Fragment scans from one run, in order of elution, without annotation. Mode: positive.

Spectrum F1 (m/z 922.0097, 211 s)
922.017 ... 100
284.153 ... 5
217.118 ... 5
445.244 ... 5
920.399 ... 5
919.403 ... 5
920.438 ... 4
431.170 ... 4
691.233 ... 4
503.203 ... 4
532.318 ... 4
483.178 ... 4
187.103 ... 4
263.111 ... 3
569.193 ... 3
114.060 ... 3
526.248 ... 3
476.216 ... 3
525.262 ... 3
296.045 ... 3
417.199 ... 3
503.120 ... 3
312.193 ... 3
369.179 ... 3
597.293 ... 3
506.235 ... 3
552.271 ... 3
625.240 ... 3

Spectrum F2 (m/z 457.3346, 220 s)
185.165 ... 100
213.160 ... 38
199.176 ... 38
231.171 ... 35
183.146 ... 29
231.151 ... 28
245.189 ... 27
229.150 ... 25
227.174 ... 24
110.071 ... 22
120.081 ... 19
211.147 ... 19
136.076 ... 18
186.158 ... 15
212.105 ... 15
281.128 ... 14
169.136 ... 14
210.085 ... 14
326.061 ... 14
138.089 ... 13
266.090 ... 13
217.114 ... 11
244.134 ... 11
168.084 ... 11
200.185 ... 11
257.052 ... 11
136.052 ... 11
197.122 ... 11

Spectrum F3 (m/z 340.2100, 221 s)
340.210 ... 100
256.193 ... 14
172.102 ... 14
120.084 ... 13
282.153 ... 11
110.073 ... 11
156.080 ... 11
130.061 ... 10
186.065 ... 10
196.079 ... 9
186.148 ... 9
104.047 ... 9
104.105 ... 9
103.052 ... 8
224.163 ... 8
121.069 ... 8
267.153 ... 8
193.098 ... 8
284.186 ... 8
235.128 ... 8
226.104 ... 8
249.119 ... 8
185.163 ... 7
224.070 ... 7
137.068 ... 7
176.113 ... 7
105.035 ... 7
180.101 ... 7

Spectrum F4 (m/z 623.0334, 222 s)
540.006 ... 100
623.032 ... 93
477.989 ... 39
558.017 ... 32
475.993 ... 24
393.969 ... 22
455.988 ... 21
415.970 ... 15
413.976 ... 14
541.009 ... 10
351.958 ... 10
331.952 ... 9
289.943 ... 8
457.977 ... 7
287.948 ... 7
395.965 ... 6
125.992 ... 5
311.947 ... 5
559.017 ... 4
291.936 ... 4

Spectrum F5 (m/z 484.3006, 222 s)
484.301 ... 100
156.079 ... 78
110.074 ... 76
120.080 ... 48
438.300 ... 27
114.070 ... 21
211.131 ... 20
166.090 ... 17
121.071 ... 15
229.141 ... 14
156.056 ... 13
223.111 ... 13
466.298 ... 13
132.081 ... 13
465.243 ... 13
281.121 ... 13
157.105 ... 12
95.058 ... 12
247.110 ... 11
175.100 ... 11
189.136 ... 11
439.275 ... 11
170.122 ... 11
266.124 ... 11
336.129 ... 10
97.058 ... 10
152.078 ... 10
188.146 ... 10

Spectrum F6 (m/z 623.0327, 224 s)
540.007 ... 100
623.033 ... 92
477.987 ... 37
558.018 ... 32
475.991 ... 23
393.970 ... 22
455.986 ... 17
415.972 ... 14
413.978 ... 14
541.010 ... 11
331.957 ... 10
351.960 ... 8
289.943 ... 7
457.983 ... 7
478.989 ... 6
353.959 ... 6
290.926 ... 6
559.020 ... 5
287.952 ... 5
329.958 ... 4

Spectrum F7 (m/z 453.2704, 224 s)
229.155 ... 100
229.118 ... 23
114.065 ... 17
120.082 ... 16
230.156 ... 13
105.073 ... 13
251.160 ... 12
129.069 ... 11
197.131 ... 11
239.126 ... 11
175.093 ... 11
306.105 ... 10
176.101 ... 10
451.236 ... 10
212.100 ... 10
129.104 ... 10
195.115 ... 10
137.049 ... 9
284.098 ... 9
197.099 ... 9
451.205 ... 9
110.072 ... 9
143.078 ... 9
183.151 ... 9
166.062 ... 8
243.114 ... 8
217.107 ... 8
287.111 ... 8

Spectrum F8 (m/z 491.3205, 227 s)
120.082 ... 100
233.161 ... 43
185.163 ... 41
183.152 ... 26
199.179 ... 24
213.160 ... 23
217.136 ... 23
279.169 ... 23
231.172 ... 19
310.110 ... 17
219.137 ... 17
121.078 ... 17
246.143 ... 16
156.074 ... 16
229.101 ... 15
304.118 ... 15
110.072 ... 15
447.173 ... 13
227.173 ... 12
265.153 ... 12
316.102 ... 11
184.084 ... 11
143.105 ... 11
184.153 ... 10
218.117 ... 10
200.185 ... 10
213.089 ... 10
181.093 ... 10

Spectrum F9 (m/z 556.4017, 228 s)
213.160 ... 100
185.166 ... 60
199.181 ... 59
227.175 ... 54
211.144 ... 23
199.150 ... 23
183.149 ... 21
214.165 ... 12
326.251 ... 12
197.132 ... 10
120.083 ... 9
186.169 ... 9
215.137 ... 9
173.128 ... 9
340.249 ... 9
137.056 ... 8
231.167 ... 8
201.124 ... 7
104.109 ... 7
228.166 ... 7
245.170 ... 7
312.212 ... 7
200.180 ... 7
251.151 ... 6
229.155 ... 6
211.112 ... 6
213.110 ... 6
139.079 ... 6

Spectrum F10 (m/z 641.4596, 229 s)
213.161 ... 100
312.226 ... 86
411.300 ... 54
326.243 ... 42
199.143 ... 41
298.212 ... 38
185.164 ... 31
227.171 ... 25
411.262 ... 21
425.308 ... 21
310.214 ... 21
217.152 ... 20
524.363 ... 19
183.149 ... 16
412.299 ... 16
231.167 ... 16
383.301 ... 16
641.457 ... 12
199.177 ... 12
314.209 ... 12
340.258 ... 12
313.231 ... 11
200.154 ... 11
439.341 ... 11
211.141 ... 11
296.190 ... 10
397.290 ... 10
213.105 ... 10

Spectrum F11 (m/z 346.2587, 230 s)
327.078 ... 100
233.034 ... 36
328.081 ... 24
152.062 ... 16
228.090 ... 16
153.071 ... 16
251.043 ... 15
250.016 ... 12
121.030 ... 10
280.064 ... 10
229.101 ... 9
154.073 ... 9
120.081 ... 9
234.040 ... 9
215.028 ... 7
329.071 ... 7
173.118 ... 7
105.068 ... 6
175.009 ... 6
212.150 ... 5
137.057 ... 5
143.087 ... 5
193.135 ... 5
215.009 ... 5
185.080 ... 5
206.085 ... 5
280.028 ... 5
208.091 ... 4

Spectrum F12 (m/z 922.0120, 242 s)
922.013 ... 100
263.132 ... 8
570.256 ... 7
536.242 ... 7
552.231 ... 6
302.130 ... 6
407.166 ... 6
398.178 ... 6
301.140 ... 5
558.251 ... 5
584.306 ... 4
409.285 ... 4
510.325 ... 4
199.187 ... 4
419.235 ... 4
663.443 ... 4
496.279 ... 4
537.389 ... 4
919.524 ... 4
475.267 ... 4
120.077 ... 4
279.139 ... 4
358.097 ... 4
408.229 ... 4
441.282 ... 4
215.123 ... 4
411.251 ... 4
553.236 ... 4

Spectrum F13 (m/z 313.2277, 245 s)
313.226 ... 100
193.172 ... 94
121.064 ... 23
120.080 ... 15
194.171 ... 14
122.072 ... 9
202.108 ... 8
110.062 ... 8
256.110 ... 7
130.062 ... 6
197.080 ... 5
266.137 ... 5
124.080 ... 5
229.060 ... 5
107.045 ... 5
156.088 ... 5
217.163 ... 5
229.124 ... 5
181.023 ... 5
96.053 ... 5
192.080 ... 5
196.072 ... 5
190.125 ... 5
155.114 ... 4
144.020 ... 4
172.080 ... 4
222.069 ... 4
103.054 ... 4

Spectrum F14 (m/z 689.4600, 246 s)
213.162 ... 100
312.227 ... 47
247.145 ... 38
185.164 ... 37
199.142 ... 32
326.249 ... 27
227.177 ... 25
261.158 ... 23
360.227 ... 21
120.082 ... 19
219.142 ... 16
171.144 ... 16
214.166 ... 13
197.126 ... 12
201.125 ... 12
185.130 ... 11
459.294 ... 10
425.313 ... 10
473.314 ... 10
231.171 ... 10
344.192 ... 10
186.165 ... 9
211.129 ... 9
199.177 ... 9
312.162 ... 8
233.165 ... 8
263.142 ... 8
327.247 ... 8

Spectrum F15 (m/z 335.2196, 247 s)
120.081 ... 100
272.164 ... 18
276.208 ... 11
121.086 ... 9
166.083 ... 7
273.163 ... 7
169.100 ... 6
199.173 ... 6
159.082 ... 6
211.142 ... 6
147.082 ... 6
189.073 ... 5
299.195 ... 4
141.075 ... 4
205.163 ... 4
183.146 ... 4
213.160 ... 4
145.059 ... 4

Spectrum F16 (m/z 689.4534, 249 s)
213.160 ... 100
185.163 ... 60
199.146 ... 58
312.228 ... 58
326.244 ... 48
227.173 ... 44
261.157 ... 41
219.152 ... 38
247.144 ... 36
233.160 ... 30
211.141 ... 28
231.170 ... 25
346.209 ... 24
171.151 ... 23
214.166 ... 23
360.228 ... 23
365.195 ... 22
425.303 ... 22
199.183 ... 21
310.201 ... 18
120.083 ... 16
183.149 ... 15
267.207 ... 15
201.128 ... 15
197.125 ... 15
459.289 ... 14
215.144 ... 14
234.166 ... 13

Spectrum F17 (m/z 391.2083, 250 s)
391.206 ... 100
149.023 ... 30
120.080 ... 30
389.183 ... 15
174.058 ... 13
121.081 ... 12
167.082 ... 12
214.087 ... 11
166.085 ... 11
150.030 ... 11
110.072 ... 11
174.127 ... 11
165.137 ... 10
114.064 ... 9
330.215 ... 9
161.091 ... 9
213.160 ... 9
343.188 ... 9
135.121 ... 8
146.058 ... 8
227.069 ... 8
169.101 ... 8
234.087 ... 8
121.059 ... 7
199.175 ... 7
229.117 ... 7
105.060 ... 7
200.111 ... 7

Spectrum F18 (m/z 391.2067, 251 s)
391.206 ... 100
120.085 ... 34
330.200 ... 23
389.187 ... 18
149.021 ... 17
157.096 ... 13
175.092 ... 12
140.078 ... 12
137.049 ... 11
185.163 ... 10
123.083 ... 9
110.067 ... 9
105.071 ... 9
180.145 ... 9
326.176 ... 9
148.072 ... 9
116.065 ... 8
145.061 ... 8
276.124 ... 8
295.210 ... 8
121.063 ... 8
357.166 ... 8
121.025 ... 8
245.129 ... 8
226.064 ... 7
213.163 ... 7
375.230 ... 7
149.073 ... 7

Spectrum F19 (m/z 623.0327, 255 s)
540.006 ... 100
623.032 ... 86
477.989 ... 42
558.012 ... 37
475.994 ... 23
393.968 ... 22
455.987 ... 21
413.978 ... 17
415.972 ... 16
331.953 ... 15
541.015 ... 10
351.960 ... 10
457.983 ... 8
478.987 ... 8
540.990 ... 8
395.964 ... 7
289.943 ... 7
125.993 ... 6
287.948 ... 5
353.955 ... 5
352.952 ... 5
333.949 ... 5
373.964 ... 5
391.982 ... 4
476.998 ... 4
329.954 ... 4

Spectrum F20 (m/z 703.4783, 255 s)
213.160 ... 100
227.175 ... 62
185.165 ... 41
326.240 ... 39
233.162 ... 31
247.145 ... 26
360.224 ... 26
199.144 ... 23
312.231 ... 22
199.175 ... 19
374.251 ... 17
120.080 ... 17
261.160 ... 16
473.318 ... 16
375.214 ... 15
231.172 ... 12
211.139 ... 12
425.322 ... 11
245.129 ... 9
327.237 ... 9
214.161 ... 9
340.232 ... 8
340.268 ... 8
219.143 ... 8
197.120 ... 8
156.072 ... 7
377.225 ... 7
184.072 ... 7

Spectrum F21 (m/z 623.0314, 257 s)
540.005 ... 100
623.032 ... 100
477.989 ... 40
558.016 ... 33
393.968 ... 22
475.996 ... 22
455.988 ... 21
413.976 ... 14
415.968 ... 12
331.954 ... 12
541.007 ... 12
351.958 ... 8
457.986 ... 7
353.953 ... 6
289.942 ... 6
290.923 ... 5
125.993 ... 5
373.964 ... 5
291.940 ... 5
287.949 ... 5
395.969 ... 4
333.947 ... 4
559.018 ... 4
269.935 ... 4

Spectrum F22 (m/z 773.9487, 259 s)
462.266 ... 100
480.277 ... 44
463.268 ... 31
498.286 ... 28
337.249 ... 17
481.281 ... 12
464.270 ... 10
516.296 ... 9
499.293 ... 9
482.282 ... 4

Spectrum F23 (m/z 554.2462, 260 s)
554.244 ... 100
536.241 ... 14
148.004 ... 6
518.231 ... 4
502.259 ... 3
484.243 ... 3
520.266 ... 3
537.242 ... 3
395.259 ... 3
413.259 ... 3
538.234 ... 2
538.286 ... 2
500.211 ... 2
519.238 ... 1
536.129 ... 1
462.261 ... 1
120.080 ... 1
537.184 ... 1
396.269 ... 1
503.264 ... 1
539.268 ... 1
414.269 ... 1
129.101 ... 1
485.221 ... 1
518.166 ... 1
199.189 ... 1
503.233 ... 1
510.332 ... 1

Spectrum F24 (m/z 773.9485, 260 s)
462.267 ... 100
480.279 ... 32
463.265 ... 26
498.289 ... 20
337.254 ... 17
481.283 ... 12
464.264 ... 11
516.303 ... 10
499.293 ... 7
213.160 ... 6
431.263 ... 5
517.317 ... 5
397.284 ... 4
284.199 ... 4
338.236 ... 4
338.256 ... 4
482.280 ... 4

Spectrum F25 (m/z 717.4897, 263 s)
227.175 ... 100
213.160 ... 55
261.161 ... 52
199.180 ... 50
326.239 ... 40
340.258 ... 39
233.164 ... 32
393.222 ... 29
374.245 ... 28
185.166 ... 25
439.323 ... 22
360.223 ... 19
120.081 ... 19
327.244 ... 15
391.203 ... 13
324.232 ... 12
211.142 ... 12
341.262 ... 12
247.144 ... 11
228.180 ... 11
279.168 ... 11
281.222 ... 10
227.121 ... 9
245.128 ... 9
411.333 ... 8
200.183 ... 7
473.285 ... 7
219.144 ... 7

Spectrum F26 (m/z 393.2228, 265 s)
393.217 ... 100
375.294 ... 68
149.021 ... 38
376.306 ... 28
391.216 ... 19
205.172 ... 16
215.137 ... 15
120.084 ... 13
149.107 ... 12
199.179 ... 9
159.119 ... 8
195.111 ... 8
277.186 ... 8
227.099 ... 8
120.062 ... 8
332.216 ... 8
138.063 ... 8
202.083 ... 7
246.109 ... 7
271.131 ... 7
136.072 ... 7
289.101 ... 7
233.079 ... 7
158.142 ... 7
328.153 ... 7
151.114 ... 7
310.235 ... 7
391.292 ... 6

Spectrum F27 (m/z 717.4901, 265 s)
227.173 ... 100
213.159 ... 77
326.240 ... 64
199.183 ... 42
261.159 ... 41
340.256 ... 32
185.165 ... 28
233.166 ... 26
374.240 ... 24
393.225 ... 23
247.144 ... 23
228.179 ... 22
360.227 ... 21
439.322 ... 21
327.242 ... 17
391.206 ... 14
200.186 ... 13
279.170 ... 12
120.080 ... 11
473.305 ... 10
361.228 ... 9
324.232 ... 9
234.170 ... 9
487.331 ... 9
389.183 ... 8
219.146 ... 8
353.231 ... 8
211.141 ... 7

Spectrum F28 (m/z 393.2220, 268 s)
393.221 ... 100
141.017 ... 18
332.225 ... 17
391.203 ... 16
199.188 ... 15
149.018 ... 15
202.081 ... 14
111.115 ... 12
333.187 ... 11
109.078 ... 11
120.081 ... 10
185.135 ... 10
175.108 ... 10
185.167 ... 10
139.074 ... 10
391.300 ... 9
120.015 ... 9
232.104 ... 8
373.173 ... 8
109.061 ... 8
116.018 ... 8
162.128 ... 8
265.118 ... 8
211.147 ... 8
377.285 ... 8
136.071 ... 7
187.145 ... 7
151.115 ... 7

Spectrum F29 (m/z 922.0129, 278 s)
922.011 ... 100
213.162 ... 9
367.182 ... 7
261.160 ... 7
183.159 ... 6
919.617 ... 6
283.111 ... 6
439.329 ... 6
353.233 ... 6
397.287 ... 5
263.141 ... 5
302.160 ... 5
415.225 ... 5
355.238 ... 5
555.230 ... 5
675.375 ... 5
243.136 ... 5
197.127 ... 5
406.373 ... 5
366.180 ... 4
421.236 ... 4
546.282 ... 4
239.122 ... 4
282.180 ... 4
304.186 ... 4
341.194 ... 4
449.245 ... 4
244.112 ... 4

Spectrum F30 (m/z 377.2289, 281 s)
377.227 ... 100
375.208 ... 16
105.072 ... 10
359.222 ... 10
114.070 ... 10
143.080 ... 9
131.085 ... 8
219.102 ... 8
182.131 ... 8
107.051 ... 8
129.069 ... 7
316.188 ... 7
190.154 ... 7
184.081 ... 7
147.074 ... 6
227.177 ... 6
221.101 ... 6
131.027 ... 6
286.181 ... 6
157.084 ... 6
165.097 ... 6
169.099 ... 6
200.157 ... 6
316.249 ... 6
195.121 ... 5
337.190 ... 5
232.106 ... 5
168.091 ... 5

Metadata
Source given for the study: animalia
Instrument: maXis
Preparation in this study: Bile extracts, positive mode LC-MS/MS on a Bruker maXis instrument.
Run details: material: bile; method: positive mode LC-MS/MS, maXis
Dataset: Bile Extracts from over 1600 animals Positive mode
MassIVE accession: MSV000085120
